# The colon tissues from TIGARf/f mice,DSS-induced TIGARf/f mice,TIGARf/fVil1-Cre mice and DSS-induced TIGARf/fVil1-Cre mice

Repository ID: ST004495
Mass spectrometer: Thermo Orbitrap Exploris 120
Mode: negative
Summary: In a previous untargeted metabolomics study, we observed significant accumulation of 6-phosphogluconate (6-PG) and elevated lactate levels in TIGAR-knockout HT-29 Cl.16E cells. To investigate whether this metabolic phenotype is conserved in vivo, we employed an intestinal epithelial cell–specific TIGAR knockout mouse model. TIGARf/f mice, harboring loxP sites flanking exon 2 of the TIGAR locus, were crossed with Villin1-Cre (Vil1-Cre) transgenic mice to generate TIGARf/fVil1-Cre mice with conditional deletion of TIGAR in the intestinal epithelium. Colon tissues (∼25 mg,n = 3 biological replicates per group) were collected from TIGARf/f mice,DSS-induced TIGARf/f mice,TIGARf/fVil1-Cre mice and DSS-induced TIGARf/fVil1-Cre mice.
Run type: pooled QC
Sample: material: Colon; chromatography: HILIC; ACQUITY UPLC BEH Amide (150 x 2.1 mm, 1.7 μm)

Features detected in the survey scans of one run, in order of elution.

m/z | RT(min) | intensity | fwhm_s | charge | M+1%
289.166 | 0.96 | 1.2e6 | 1 | - | -
424.177 | 0.96 | 7.5e5 | 2 | - | -
762.507 | 0.96 | 6.6e5 | 1 | 1 | 60
203.002 | 0.96 | 5.1e5 | 1 | - | -
235.170 | 0.96 | 4.1e5 | 2 | - | -
167.144 | 0.96 | 4.0e5 | 1 | - | -
470.323 | 0.96 | 3.6e5 | 1 | - | -
242.176 | 0.96 | 3.5e5 | 2 | - | -
764.523 | 0.96 | 3.4e5 | 1 | - | -
183.005 | 0.96 | 2.8e5 | 7 | - | -
439.317 | 0.96 | 2.5e5 | 1 | - | -
358.946 | 0.96 | 2.4e5 | 1 | - | -
199.170 | 0.96 | 1.5e5 | 1 | - | -
580.339 | 0.97 | 8.0e5 | 1 | - | -
457.226 | 0.97 | 7.0e5 | 2 | - | -
395.244 | 0.97 | 6.6e5 | 2 | - | -
388.155 | 0.97 | 5.1e5 | 1 | - | -
263.165 | 0.97 | 5.0e5 | 1 | - | -
371.066 | 0.97 | 4.1e5 | 3 | - | -
89.024 | 0.97 | 3.8e5 | 5 | - | -
489.278 | 0.97 | 3.6e5 | 1 | - | -
509.330 | 0.97 | 2.8e5 | 2 | - | -
437.177 | 0.97 | 2.6e5 | 1 | - | -
118.927 | 0.97 | 2.0e5 | 2 | - | -
141.020 | 0.97 | 1.8e5 | 3 | - | -
362.134 | 0.97 | 7.5e5 | 3 | - | -
596.334 | 0.97 | 5.4e5 | 2 | - | -
363.129 | 0.97 | 3.7e5 | 2 | - | -
383.156 | 0.97 | 3.1e5 | 2 | - | -
217.072 | 0.98 | 1.2e6 | 2 | - | -
700.436 | 0.98 | 1.2e6 | 1 | - | -
285.134 | 0.98 | 8.7e5 | 2 | - | -
240.059 | 0.98 | 7.2e5 | 2 | - | -
557.406 | 0.98 | 6.8e5 | 2 | - | -
241.057 | 0.98 | 6.6e5 | 1 | - | -
234.150 | 0.98 | 5.4e5 | 2 | - | -
401.089 | 0.98 | 4.9e5 | 2 | - | -
475.237 | 0.98 | 4.5e5 | 2 | - | -
445.281 | 0.98 | 3.7e5 | 3 | - | -
443.135 | 0.98 | 3.4e5 | 2 | - | -
379.143 | 0.98 | 3.2e5 | 3 | - | -
91.030 | 0.98 | 3.2e5 | 1 | - | -
225.150 | 0.98 | 2.9e5 | 3 | - | -
526.281 | 0.98 | 1.0e6 | 2 | - | -
299.026 | 0.98 | 8.1e5 | 2 | - | -
410.221 | 0.98 | 7.3e5 | 2 | - | -
305.159 | 0.98 | 4.8e5 | 2 | - | -
563.306 | 0.98 | 4.3e5 | 2 | - | -
156.991 | 0.98 | 4.2e5 | 3 | - | -
423.161 | 0.98 | 3.9e5 | 2 | - | -
247.892 | 0.98 | 2.8e5 | 10 | - | -
83.025 | 0.98 | 2.8e5 | 3 | - | -
410.162 | 0.99 | 1.0e6 | 3 | - | -
908.407 | 0.99 | 6.5e5 | 1 | - | -
483.314 | 0.99 | 6.0e5 | 2 | - | -
489.190 | 0.99 | 5.9e5 | 4 | - | -
418.105 | 0.99 | 4.0e5 | 2 | - | -
467.349 | 0.99 | 3.9e5 | 9 | - | -
248.165 | 0.99 | 9.5e5 | 2 | - | -
513.310 | 0.99 | 4.4e5 | 2 | - | -
173.987 | 0.99 | 3.9e5 | 2 | - | -
75.009 | 0.99 | 2.8e5 | 3 | - | -
465.322 | 1.00 | 5.5e5 | 2 | - | -
216.880 | 1.00 | 3.6e5 | 10 | - | -
171.885 | 1.00 | 3.2e5 | 9 | - | -
309.174 | 1.00 | 3.0e5 | 6 | - | -
198.904 | 1.00 | 3.0e5 | 9 | - | -
223.954 | 1.00 | 2.1e5 | 8 | - | -
396.146 | 1.00 | 1.2e6 | 3 | - | -
209.155 | 1.00 | 1.1e6 | 3 | - | -
475.174 | 1.00 | 7.4e5 | 2 | 1 | 26
183.013 | 1.00 | 5.8e5 | 5 | - | -
209.067 | 1.00 | 5.2e5 | 1 | - | -
413.246 | 1.00 | 4.6e5 | 1 | - | -
259.119 | 1.00 | 4.6e5 | 1 | - | -
172.958 | 1.00 | 4.5e5 | 5 | - | -
403.195 | 1.00 | 4.3e5 | 2 | - | -
420.275 | 1.00 | 4.2e5 | 1 | - | -
213.015 | 1.00 | 3.3e5 | 3 | - | -
447.064 | 1.00 | 3.0e5 | 1 | - | -
273.134 | 1.00 | 2.5e5 | 2 | - | -
412.120 | 1.00 | 2.2e5 | 3 | - | -
287.140 | 1.00 | 1.8e5 | 7 | - | -
180.067 | 1.00 | 1.7e5 | 1 | - | -
209.949 | 1.01 | 1.1e6 | 14 | - | -
177.092 | 1.01 | 3.9e5 | 2 | - | -
459.242 | 1.01 | 2.7e5 | 1 | - | -
369.127 | 1.01 | 1.8e5 | 3 | - | -
387.275 | 1.01 | 1.6e5 | 1 | - | -
376.156 | 1.01 | 1.5e5 | 2 | - | -
202.009 | 1.01 | 5.9e5 | 1 | - | -
166.051 | 1.01 | 5.8e5 | 2 | - | -
440.159 | 1.01 | 4.5e5 | 2 | - | -
413.140 | 1.01 | 4.2e5 | 1 | - | -
441.158 | 1.01 | 3.0e5 | 1 | - | -
217.961 | 1.01 | 2.3e5 | 7 | - | -
184.010 | 1.01 | 1.7e5 | 2 | - | -
167.010 | 1.01 | 1.6e5 | 3 | - | -
179.071 | 1.02 | 8.6e5 | 1 | - | -
160.957 | 1.02 | 7.8e5 | 2 | - | -
213.964 | 1.02 | 7.0e5 | 1 | - | -
162.954 | 1.02 | 4.9e5 | 1 | - | -
337.185 | 1.02 | 3.8e5 | 5 | - | -
325.311 | 1.02 | 2.3e5 | 3 | - | -
669.278 | 1.02 | 1.9e5 | 1 | - | -
357.013 | 1.02 | 1.9e5 | 2 | - | -
379.155 | 1.02 | 1.2e6 | 3 | 1 | 23
557.202 | 1.02 | 4.1e5 | 2 | 1 | 51
384.311 | 1.02 | 3.3e5 | 1 | - | -
412.342 | 1.02 | 3.0e5 | 2 | - | -
642.226 | 1.02 | 2.9e5 | 1 | - | -
524.322 | 1.02 | 1.9e5 | 1 | - | -
163.076 | 1.02 | 1.7e5 | 2 | - | -
370.984 | 1.02 | 1.6e5 | 1 | - | -
126.996 | 1.02 | 1.5e5 | 1 | - | -
382.130 | 1.02 | 3.7e5 | 3 | - | -
217.878 | 1.02 | 2.4e5 | 6 | - | -
111.020 | 1.02 | 2.3e5 | 2 | - | -
444.312 | 1.02 | 2.2e5 | 2 | - | -
382.296 | 1.02 | 2.1e5 | 2 | - | -
557.336 | 1.02 | 2.1e5 | 1 | - | -
403.000 | 1.02 | 1.6e5 | 5 | - | -
495.380 | 1.03 | 5.0e5 | 10 | - | -
244.897 | 1.03 | 4.5e5 | 9 | - | -
169.087 | 1.03 | 2.6e5 | 2 | - | -
155.071 | 1.03 | 2.6e5 | 2 | - | -
461.159 | 1.03 | 2.2e5 | 3 | - | -
304.228 | 1.03 | 2.1e5 | 2 | - | -
322.239 | 1.03 | 2.0e5 | 1 | - | -
358.296 | 1.03 | 1.8e5 | 1 | - | -
125.097 | 1.03 | 1.5e5 | 2 | - | -
102.986 | 1.03 | 1.4e5 | 1 | - | -
152.035 | 1.03 | 8.0e5 | 2 | - | -
241.087 | 1.03 | 7.6e5 | 2 | - | -
243.103 | 1.03 | 5.7e5 | 2 | - | -
351.122 | 1.03 | 1.6e5 | 1 | - | -
385.165 | 1.04 | 5.5e5 | 2 | 1 | 26
135.045 | 1.04 | 3.9e5 | 1 | - | -
397.259 | 1.04 | 3.6e5 | 1 | - | -
379.248 | 1.04 | 3.4e5 | 2 | - | -
534.198 | 1.04 | 2.9e5 | 1 | - | -
149.061 | 1.04 | 2.5e5 | 3 | - | -
735.304 | 1.04 | 2.3e5 | 1 | - | -
161.036 | 1.04 | 2.0e5 | 2 | - | -
271.155 | 1.04 | 1.9e5 | 2 | - | -
469.029 | 1.04 | 1.8e5 | 5 | - | -
397.186 | 1.04 | 1.4e5 | 3 | - | -
166.040 | 1.04 | 5.4e5 | 2 | - | -
223.020 | 1.04 | 5.2e5 | 6 | - | -
323.169 | 1.04 | 4.2e5 | 6 | - | -
281.143 | 1.04 | 3.0e5 | 2 | - | -
291.091 | 1.04 | 2.7e5 | 2 | - | -
377.139 | 1.04 | 2.0e5 | 1 | - | -
225.008 | 1.04 | 1.8e5 | 2 | - | -
224.056 | 1.04 | 1.6e5 | 5 | - | -
150.009 | 1.04 | 1.6e5 | 1 | - | -
697.177 | 1.05 | 1.1e6 | 2 | 1 | 33
449.173 | 1.05 | 1.1e6 | 2 | 1 | 31
529.305 | 1.05 | 7.9e5 | 1 | 1 | 25
233.971 | 1.05 | 7.1e5 | 2 | - | -
317.161 | 1.05 | 5.2e5 | 2 | 1 | 21
680.162 | 1.05 | 3.6e5 | 2 | 1 | 49
459.202 | 1.05 | 3.0e5 | 1 | - | -
479.283 | 1.05 | 2.9e5 | 2 | - | -
700.152 | 1.05 | 2.7e5 | 1 | - | -
240.103 | 1.05 | 2.5e5 | 2 | - | -
144.866 | 1.05 | 2.1e5 | 3 | - | -
669.436 | 1.05 | 2.0e5 | 2 | - | -
602.089 | 1.05 | 2.0e5 | 1 | - | -
190.859 | 1.05 | 2.0e5 | 5 | - | -
499.358 | 1.05 | 1.9e5 | 2 | - | -
116.973 | 1.05 | 1.8e5 | 7 | - | -
154.015 | 1.05 | 1.5e5 | 2 | - | -
196.994 | 1.05 | 1.4e5 | 5 | - | -
367.033 | 1.05 | 1.4e5 | 2 | - | -
297.280 | 1.05 | 4.0e5 | 2 | - | -
218.876 | 1.05 | 2.0e5 | 3 | - | -
435.151 | 1.05 | 1.9e5 | 2 | - | -
299.006 | 1.05 | 1.8e5 | 7 | - | -
294.005 | 1.05 | 1.6e5 | 1 | - | -
136.017 | 1.05 | 1.4e5 | 2 | - | -
339.290 | 1.05 | 1.4e5 | 3 | - | -
185.155 | 1.06 | 3.6e5 | 3 | - | -
241.217 | 1.06 | 3.3e5 | 5 | - | -
227.108 | 1.06 | 2.9e5 | 1 | - | -
439.317 | 1.06 | 1.9e5 | 5 | - | -
170.833 | 1.06 | 1.7e5 | 7 | - | -
296.980 | 1.06 | 1.7e5 | 2 | - | -
601.363 | 1.06 | 1.7e5 | 1 | - | -
428.170 | 1.06 | 4.4e5 | 1 | - | -
134.895 | 1.06 | 4.4e5 | 9 | - | -
387.025 | 1.06 | 4.3e5 | 6 | - | -
421.141 | 1.06 | 3.2e5 | 1 | 1 | 21
179.024 | 1.06 | 2.2e5 | 3 | - | -
335.023 | 1.06 | 1.4e5 | 1 | - | -
283.110 | 1.07 | 7.6e5 | 1 | 1 | 12
283.137 | 1.07 | 4.7e5 | 3 | 1 | 16
475.261 | 1.07 | 3.8e5 | 2 | - | -
333.156 | 1.07 | 3.0e5 | 2 | - | -
475.343 | 1.07 | 2.5e5 | 2 | 1 | 47
168.030 | 1.07 | 2.2e5 | 3 | - | -
269.212 | 1.07 | 1.7e5 | 4 | - | -
489.277 | 1.07 | 1.7e5 | 1 | - | -
559.291 | 1.07 | 1.6e5 | 2 | - | -
144.045 | 1.07 | 1.2e6 | 2 | 1 | 9
515.337 | 1.07 | 3.8e5 | 2 | 1 | 37
385.236 | 1.07 | 3.4e5 | 2 | 1 | 23
385.311 | 1.07 | 3.1e5 | 2 | - | -
304.236 | 1.07 | 2.9e5 | 2 | - | -
235.083 | 1.07 | 1.8e5 | 2 | - | -
433.316 | 1.07 | 1.6e5 | 2 | - | -
230.094 | 1.07 | 1.5e5 | 1 | - | -
448.174 | 1.08 | 6.2e5 | 1 | - | -
208.073 | 1.08 | 3.7e5 | 1 | - | -
231.944 | 1.08 | 3.4e5 | 6 | - | -
387.327 | 1.08 | 2.5e5 | 2 | - | -
365.342 | 1.08 | 7.6e5 | 1 | 1 | 25
153.023 | 1.08 | 6.8e5 | 2 | - | -
428.185 | 1.08 | 5.6e5 | 1 | 1 | 33
361.312 | 1.08 | 4.9e5 | 2 | 1 | 29
421.156 | 1.08 | 3.2e5 | 2 | - | -
485.077 | 1.08 | 3.2e5 | 2 | 1 | 25
291.233 | 1.08 | 2.5e5 | 1 | - | -
256.117 | 1.08 | 2.1e5 | 2 | - | -
501.358 | 1.08 | 1.9e5 | 1 | - | -
430.353 | 1.08 | 1.5e5 | 2 | - | -
441.299 | 1.09 | 8.7e5 | 1 | 1 | 23
439.283 | 1.09 | 7.6e5 | 1 | 1 | 28
573.331 | 1.09 | 3.9e5 | 1 | 1 | 27
330.762 | 1.09 | 3.8e5 | 1 | - | -
488.120 | 1.09 | 3.1e5 | 2 | - | -
403.134 | 1.09 | 2.2e5 | 1 | - | -
225.008 | 1.09 | 2.0e5 | 2 | - | -
523.302 | 1.09 | 1.9e5 | 1 | - | -
481.091 | 1.09 | 1.5e5 | 1 | - | -
363.326 | 1.09 | 1.1e6 | 2 | 1 | 30
324.107 | 1.09 | 9.5e5 | 1 | 1 | 13
154.064 | 1.09 | 7.0e5 | 2 | - | -
101.061 | 1.09 | 4.4e5 | 2 | - | -
328.764 | 1.09 | 4.1e5 | 1 | - | -
167.144 | 1.09 | 3.7e5 | 2 | - | -
297.113 | 1.09 | 3.6e5 | 1 | - | -
224.027 | 1.09 | 3.5e5 | 2 | - | -
339.327 | 1.09 | 3.0e5 | 2 | - | -
182.058 | 1.09 | 2.9e5 | 2 | - | -
213.186 | 1.09 | 2.8e5 | 3 | - | -
225.025 | 1.09 | 2.8e5 | 2 | - | -
351.326 | 1.09 | 2.7e5 | 1 | - | -
241.087 | 1.09 | 2.5e5 | 2 | - | -
297.244 | 1.09 | 1.9e5 | 3 | - | -
326.766 | 1.09 | 1.4e5 | 1 | - | -
403.212 | 1.10 | 7.5e5 | 2 | 1 | 32
415.283 | 1.10 | 4.4e5 | 2 | 1 | 29
437.267 | 1.10 | 4.3e5 | 1 | - | -
343.191 | 1.10 | 4.1e5 | 2 | - | -
419.314 | 1.10 | 4.0e5 | 2 | - | -
470.181 | 1.10 | 2.8e5 | 1 | - | -
241.039 | 1.10 | 2.0e5 | 2 | - | -
269.122 | 1.10 | 1.6e5 | 2 | - | -
261.088 | 1.10 | 1.5e5 | 1 | - | -
319.195 | 1.10 | 1.5e5 | 1 | - | -
146.025 | 1.10 | 6.7e5 | 2 | - | -
150.002 | 1.10 | 4.6e5 | 2 | - | -
577.273 | 1.10 | 4.2e5 | 1 | - | -
209.990 | 1.10 | 2.8e5 | 3 | - | -
417.299 | 1.10 | 2.7e5 | 1 | - | -
511.244 | 1.10 | 2.5e5 | 1 | - | -
148.040 | 1.10 | 2.2e5 | 1 | - | -
489.253 | 1.10 | 2.0e5 | 1 | - | -
397.255 | 1.10 | 1.9e5 | 1 | - | -
593.248 | 1.10 | 1.8e5 | 1 | - | -
401.898 | 1.10 | 1.8e5 | 3 | - | -
303.145 | 1.10 | 1.7e5 | 1 | - | -
429.241 | 1.10 | 1.2e6 | 1 | 1 | 31
389.222 | 1.10 | 5.8e5 | 1 | - | -
227.202 | 1.10 | 5.7e5 | 3 | - | -
663.533 | 1.10 | 5.5e5 | 1 | - | -
498.245 | 1.10 | 3.2e5 | 1 | - | -
427.252 | 1.10 | 3.0e5 | 1 | - | -
323.296 | 1.10 | 2.9e5 | 1 | - | -
432.216 | 1.10 | 2.5e5 | 1 | - | -
226.181 | 1.10 | 2.3e5 | 1 | - | -
286.083 | 1.10 | 2.0e5 | 1 | - | -
497.328 | 1.10 | 1.9e5 | 1 | - | -
325.311 | 1.10 | 1.9e5 | 2 | - | -
82.817 | 1.10 | 1.8e5 | 1 | - | -
289.169 | 1.10 | 1.8e5 | 1 | - | -
507.226 | 1.10 | 1.7e5 | 1 | - | -
399.251 | 1.10 | 1.6e5 | 1 | - | -
159.939 | 1.10 | 1.5e5 | 7 | - | -
319.264 | 1.11 | 6.3e5 | 1 | - | -
661.517 | 1.11 | 5.6e5 | 1 | - | -
393.299 | 1.11 | 4.8e5 | 1 | - | -
199.170 | 1.11 | 4.2e5 | 2 | - | -
392.241 | 1.11 | 3.4e5 | 1 | - | -
394.257 | 1.11 | 3.0e5 | 1 | - | -
257.140 | 1.11 | 2.9e5 | 2 | - | -
473.285 | 1.11 | 2.9e5 | 1 | - | -
157.123 | 1.11 | 2.6e5 | 7 | - | -
254.147 | 1.11 | 1.7e5 | 3 | - | -
219.106 | 1.11 | 1.2e6 | 1 | - | -
370.236 | 1.11 | 8.4e5 | 1 | - | -
637.517 | 1.11 | 8.4e5 | 1 | - | -
259.084 | 1.11 | 7.2e5 | 2 | - | -
414.226 | 1.11 | 5.4e5 | 2 | - | -
401.235 | 1.11 | 4.6e5 | 1 | - | -
182.046 | 1.11 | 3.7e5 | 5 | - | -
171.103 | 1.11 | 2.4e5 | 1 | - | -
657.486 | 1.12 | 1.1e6 | 1 | - | -
366.225 | 1.12 | 1.0e6 | 2 | - | -
251.096 | 1.12 | 7.4e5 | 2 | - | -
293.249 | 1.12 | 4.9e5 | 2 | - | -
713.469 | 1.12 | 4.2e5 | 2 | - | -
467.238 | 1.12 | 4.0e5 | 2 | - | -
401.210 | 1.12 | 1.0e6 | 2 | - | -
443.356 | 1.12 | 8.7e5 | 1 | - | -
368.241 | 1.12 | 8.4e5 | 2 | - | -
377.236 | 1.12 | 7.8e5 | 2 | - | -
379.225 | 1.12 | 6.8e5 | 2 | - | -
129.056 | 1.12 | 6.3e5 | 3 | - | -
346.236 | 1.12 | 6.2e5 | 2 | - | -
317.161 | 1.12 | 4.5e5 | 2 | - | -
114.934 | 1.12 | 4.1e5 | 37 | - | -
118.927 | 1.12 | 2.8e5 | 8 | - | -
187.051 | 1.13 | 1.1e6 | 2 | - | -
368.220 | 1.13 | 9.6e5 | 2 | - | -
645.429 | 1.13 | 8.7e5 | 1 | - | -
348.251 | 1.13 | 8.0e5 | 2 | - | -
75.809 | 1.13 | 7.6e5 | 1 | - | -
625.459 | 1.13 | 7.1e5 | 1 | - | -
70.817 | 1.13 | 5.8e5 | 2 | - | -
691.488 | 1.13 | 5.7e5 | 1 | - | -
470.323 | 1.13 | 5.3e5 | 5 | - | -
70.313 | 1.13 | 4.9e5 | 2 | - | -
711.455 | 1.13 | 4.2e5 | 2 | - | -
404.184 | 1.13 | 3.8e5 | 1 | - | -
159.056 | 1.13 | 3.8e5 | 1 | - | -
93.021 | 1.13 | 2.8e5 | 9 | - | -
381.241 | 1.13 | 1.1e6 | 2 | - | -
373.045 | 1.13 | 6.3e5 | 1 | - | -
563.504 | 1.14 | 1.1e6 | 1 | 1 | 54
223.072 | 1.14 | 3.7e5 | 3 | - | -
364.210 | 1.14 | 1.1e6 | 1 | - | -
224.142 | 1.14 | 6.6e5 | 1 | - | -
603.439 | 1.14 | 3.0e5 | 3 | - | -
258.088 | 1.15 | 9.0e5 | 2 | - | -
377.209 | 1.15 | 8.9e5 | 1 | - | -
269.139 | 1.15 | 7.7e5 | 3 | - | -
562.491 | 1.15 | 7.5e5 | 1 | - | -
191.180 | 1.15 | 7.3e5 | 1 | - | -
223.134 | 1.15 | 6.9e5 | 1 | - | -
392.220 | 1.15 | 1.1e6 | 1 | - | -
498.355 | 1.15 | 9.9e5 | 3 | - | -
425.210 | 1.15 | 9.8e5 | 1 | - | -
229.196 | 1.15 | 9.7e5 | 1 | - | -
555.439 | 1.15 | 5.5e5 | 2 | - | -
549.320 | 1.15 | 5.4e5 | 3 | - | -
601.446 | 1.16 | 1.0e6 | 1 | - | -
393.227 | 1.16 | 8.6e5 | 1 | - | -
117.929 | 1.16 | 8.3e5 | 37 | - | -
687.458 | 1.16 | 8.3e5 | 1 | - | -
621.428 | 1.16 | 7.5e5 | 1 | - | -
228.078 | 1.16 | 6.4e5 | 2 | - | -
375.257 | 1.16 | 6.1e5 | 2 | - | -
325.217 | 1.16 | 6.0e5 | 1 | - | -
359.220 | 1.16 | 4.2e5 | 3 | - | -
312.172 | 1.16 | 3.7e5 | 2 | - | -
239.060 | 1.16 | 3.0e5 | 4 | - | -
339.290 | 1.16 | 8.5e5 | 2 | - | -
405.227 | 1.16 | 5.8e5 | 2 | - | -
271.061 | 1.16 | 5.6e5 | 1 | - | -
509.457 | 1.16 | 5.4e5 | 1 | - | -
275.202 | 1.16 | 4.7e5 | 4 | - | -
691.598 | 1.16 | 4.0e5 | 2 | - | -
811.677 | 1.17 | 9.9e5 | 1 | - | -
237.186 | 1.17 | 6.8e5 | 1 | - | -
313.192 | 1.17 | 6.6e5 | 2 | - | -
631.432 | 1.17 | 6.6e5 | 1 | - | -
376.216 | 1.17 | 6.0e5 | 1 | - | -
461.294 | 1.17 | 4.1e5 | 2 | - | -
609.441 | 1.17 | 3.4e5 | 1 | - | -
181.051 | 1.17 | 3.1e5 | 5 | - | -
685.433 | 1.17 | 8.9e5 | 1 | - | -
697.461 | 1.17 | 4.6e5 | 1 | - | -
356.184 | 1.17 | 3.9e5 | 1 | - | -
432.193 | 1.17 | 3.0e5 | 2 | - | -
135.045 | 1.18 | 7.1e5 | 3 | - | -
422.213 | 1.18 | 6.9e5 | 2 | - | -
239.094 | 1.18 | 6.6e5 | 1 | - | -
489.213 | 1.18 | 6.2e5 | 4 | - | -
413.221 | 1.18 | 6.0e5 | 1 | - | -
519.439 | 1.18 | 5.8e5 | 1 | - | -
435.213 | 1.18 | 4.5e5 | 1 | - | -
185.155 | 1.18 | 3.8e5 | 1 | - | -
431.195 | 1.18 | 3.4e5 | 2 | - | -
325.275 | 1.18 | 8.9e5 | 2 | - | -
239.202 | 1.18 | 7.8e5 | 1 | - | -
159.056 | 1.18 | 4.6e5 | 1 | - | -
501.242 | 1.18 | 4.4e5 | 2 | - | -
192.981 | 1.18 | 4.3e5 | 1 | - | -
